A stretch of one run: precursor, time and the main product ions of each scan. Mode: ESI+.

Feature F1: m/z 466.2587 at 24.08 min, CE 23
mz	64.0052	202.0777	228.9680	277.0800	419.0901	429.6611
Rel. Int.	18	100	74	16	18	20

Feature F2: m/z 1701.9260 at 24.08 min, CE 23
mz	421.8178	506.3069	775.2958	1216.2693	1346.0704	1370.6746	1592.3220
Rel. Int.	87	89	100	83	96	100	89

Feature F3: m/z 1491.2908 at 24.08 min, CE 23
mz	202.0778	444.4328	445.1959	701.9825	815.8650	1224.9579	1356.8674
Rel. Int.	100	22	23	21	20	23	27

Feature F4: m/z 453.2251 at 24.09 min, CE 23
mz	84.9367	92.0758	202.0778	229.0668	243.0206	254.7457	257.0766	339.3923	425.2773	453.2249
Rel. Int.	14	16	100	17	16	15	16	21	16	58

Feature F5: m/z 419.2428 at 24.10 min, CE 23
mz	56.9145	119.0783	183.1539	202.0779	210.0199	278.1617
Rel. Int.	23	20	24	100	25	22

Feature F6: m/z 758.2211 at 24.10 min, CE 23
mz	202.0778	221.0843	239.0949	281.0511	299.0618	355.0697	359.0284	415.0359	429.0889	503.1073
Rel. Int.	34	14	16	46	100	55	40	44	65	59

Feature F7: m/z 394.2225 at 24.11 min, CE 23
mz	71.0103	88.9784	202.0778	228.9725	283.0601	300.8882
Rel. Int.	15	20	100	15	15	15

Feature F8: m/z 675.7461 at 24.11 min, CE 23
mz	178.0535	202.0777	228.9663	260.8287	333.1732	358.2691	397.2280	519.5836
Rel. Int.	20	95	100	22	18	21	20	18

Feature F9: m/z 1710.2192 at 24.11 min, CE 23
mz	202.0780	230.8178	478.9839	535.8788	1342.9542	1682.2318
Rel. Int.	100	16	16	16	19	20

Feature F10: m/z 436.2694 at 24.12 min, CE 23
mz	99.1306	232.1906	272.0166	291.2615	312.2623
Rel. Int.	89	76	98	97	100

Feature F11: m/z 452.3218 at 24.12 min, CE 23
mz	62.0548	139.9846	228.9598	228.9733	323.9992	329.9621	357.1836	380.4311	417.0639	444.9096
Rel. Int.	49	53	90	100	50	59	48	52	51	52

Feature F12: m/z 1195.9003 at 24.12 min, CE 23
mz	202.0894	317.0197	884.1800	896.2280	1169.2389
Rel. Int.	100	45	48	54	52

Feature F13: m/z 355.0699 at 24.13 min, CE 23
mz	91.0574	126.9929	145.1826	147.9251	202.0896	263.0013	285.0088	355.0699
Rel. Int.	5	3	3	4	8	3	17	100

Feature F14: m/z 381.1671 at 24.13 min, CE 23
mz	221.0947	228.9671	230.7869	318.9337	351.3977	365.1241	381.1671
Rel. Int.	7	8	6	7	6	6	100

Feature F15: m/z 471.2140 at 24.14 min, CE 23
mz	53.9010	144.1431	145.8921	228.9599	228.9745	471.2147
Rel. Int.	18	20	18	42	37	100

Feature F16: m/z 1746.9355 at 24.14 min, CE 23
mz	155.0785	167.5530	176.1081	306.5455	500.5902	537.9775	754.7752	906.5975	1306.6237	1509.3813
Rel. Int.	86	84	98	89	83	92	85	87	93	100

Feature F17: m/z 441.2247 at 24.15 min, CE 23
mz	81.9576	104.0942	111.9217	158.1619	173.0252	225.7917	318.1626	415.9354	441.2242
Rel. Int.	3	3	3	3	4	3	3	3	100

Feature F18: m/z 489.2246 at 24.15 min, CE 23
mz	107.9802	116.1480	118.8945	150.8792	162.1474	410.6903	489.2253
Rel. Int.	5	5	5	5	4	5	100

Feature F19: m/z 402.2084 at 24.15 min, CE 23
mz	53.0737	60.0362	114.9345	228.9694	234.0372
Rel. Int.	68	60	82	100	66

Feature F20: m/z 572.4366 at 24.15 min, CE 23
mz	68.0613	89.0600	265.8761	300.8312
Rel. Int.	83	85	100	91

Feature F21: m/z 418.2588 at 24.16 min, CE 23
mz	50.0625	65.9129	95.9566	176.0114	220.0009	265.2726	416.1433
Rel. Int.	92	80	96	94	84	100	86

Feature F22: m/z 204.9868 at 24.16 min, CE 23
mz	48.0010	88.9782	155.8984	204.9873
Rel. Int.	12	32	13	100

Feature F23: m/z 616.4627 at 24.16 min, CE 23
mz	80.4806	104.5405	116.3796	127.6330	128.7016	130.4875	192.5783	199.3768	486.4861	600.9178
Rel. Int.	73	76	72	77	71	100	78	73	82	72

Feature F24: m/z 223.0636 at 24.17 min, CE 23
mz	69.9673	118.9428	149.0771	223.0638
Rel. Int.	17	16	16	100

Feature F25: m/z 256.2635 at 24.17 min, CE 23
mz	96.0316	256.2633
Rel. Int.	1	100

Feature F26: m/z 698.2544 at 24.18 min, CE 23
mz	76.7437	80.9480	88.6131	108.7906	111.4488	112.3132	151.7122	224.7993	308.5397	662.3082
Rel. Int.	73	75	69	89	94	70	74	100	78	98

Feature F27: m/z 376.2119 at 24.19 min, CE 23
mz	53.4662	57.0700	69.7476	80.5488	129.6172	155.4805	163.8468
Rel. Int.	89	87	100	71	80	82	82

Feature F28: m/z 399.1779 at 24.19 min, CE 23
mz	107.8777	174.1092	228.9588	228.9743	231.9972	310.8652	399.1776
Rel. Int.	2	2	6	4	2	2	100

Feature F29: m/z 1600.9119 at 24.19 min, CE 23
mz	186.5623	215.6170	227.8553	228.9605	462.5587	474.4985	853.1636	972.8010	991.5960	1060.1587
Rel. Int.	35	44	33	100	34	40	35	37	39	42

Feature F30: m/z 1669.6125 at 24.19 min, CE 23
mz	169.6669	206.7255	270.5581	313.3611	323.4287	644.6828	797.2476	1218.0356
Rel. Int.	100	91	76	77	77	82	79	92

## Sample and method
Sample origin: Homo sapiens
Instrument: Thermo Orbitrap Exploris 240
Preparation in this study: Cells washed with PBS, scraped in cold 50% methanol, lipids extracted twice with chloroform, dried, resuspended in methanol:chloroform:isopropanol 1:1:1; reverse-phase C18 UHPLC, Orbitrap Exploris 240, positive mode, full scan with dd-MS2.
Study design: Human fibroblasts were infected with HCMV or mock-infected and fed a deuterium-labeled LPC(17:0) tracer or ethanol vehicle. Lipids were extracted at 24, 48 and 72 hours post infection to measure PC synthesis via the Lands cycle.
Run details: material: cultured fibroblast cells; time: 48 hours post infection; treatment: mock infection; strain: HFF-hTERT fibroblasts
Dataset: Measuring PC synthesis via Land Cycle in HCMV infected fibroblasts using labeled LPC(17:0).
